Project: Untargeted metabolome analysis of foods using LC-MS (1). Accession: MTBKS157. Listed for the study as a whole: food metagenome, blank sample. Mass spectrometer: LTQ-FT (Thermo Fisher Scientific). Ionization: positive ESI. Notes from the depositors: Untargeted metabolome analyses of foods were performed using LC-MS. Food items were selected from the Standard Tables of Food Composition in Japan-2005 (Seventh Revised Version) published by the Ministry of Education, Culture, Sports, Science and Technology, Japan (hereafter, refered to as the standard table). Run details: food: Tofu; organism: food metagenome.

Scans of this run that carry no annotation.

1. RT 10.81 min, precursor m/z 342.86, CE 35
[190.9804, 2] [206.8158, 7] [252.2621, 3] [258.7875, 89] [274.7951, 100] [296.2409, 5] [324.1077, 99] [325.1812, 12]

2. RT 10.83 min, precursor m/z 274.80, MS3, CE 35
[122.8615, 26] [190.8836, 100] [206.8421, 76] [210.2000, 3]

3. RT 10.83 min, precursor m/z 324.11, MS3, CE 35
[215.4133, 15] [217.0439, 10] [222.1249, 5] [252.1114, 20] [263.9241, 5] [278.1989, 13] [296.2129, 100] [301.3768, 4]

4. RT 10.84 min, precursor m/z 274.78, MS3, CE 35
[122.8516, 17] [190.8318, 100] [206.9053, 88]

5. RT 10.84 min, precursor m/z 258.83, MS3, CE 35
[122.9209, 14] [190.8833, 100]

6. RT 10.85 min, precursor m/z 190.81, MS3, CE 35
[122.8329, 100]

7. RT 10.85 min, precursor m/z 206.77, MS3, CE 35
[122.8961, 100]

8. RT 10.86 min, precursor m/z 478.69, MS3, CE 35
[258.8993, 9] [274.7560, 10] [326.7197, 8] [342.7146, 65] [394.2788, 10] [394.9000, 97] [410.0479, 6] [410.8250, 100]

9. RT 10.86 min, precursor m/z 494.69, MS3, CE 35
[274.8038, 12] [290.9440, 6] [342.8315, 13] [358.8658, 24] [410.6956, 100] [411.3462, 9] [426.3519, 41] [427.0003, 12]

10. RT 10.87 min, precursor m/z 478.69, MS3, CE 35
[258.8229, 14] [274.8239, 10] [326.7458, 18] [342.7015, 68] [394.7852, 88] [410.6709, 100]

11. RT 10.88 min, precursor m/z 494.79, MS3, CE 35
[274.8351, 15] [342.2469, 3] [342.8480, 12] [358.7541, 27] [410.7583, 100] [426.7134, 29]

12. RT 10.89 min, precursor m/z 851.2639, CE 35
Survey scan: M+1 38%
[527.3393, 2] [689.3418, 100] [766.4470, 2]
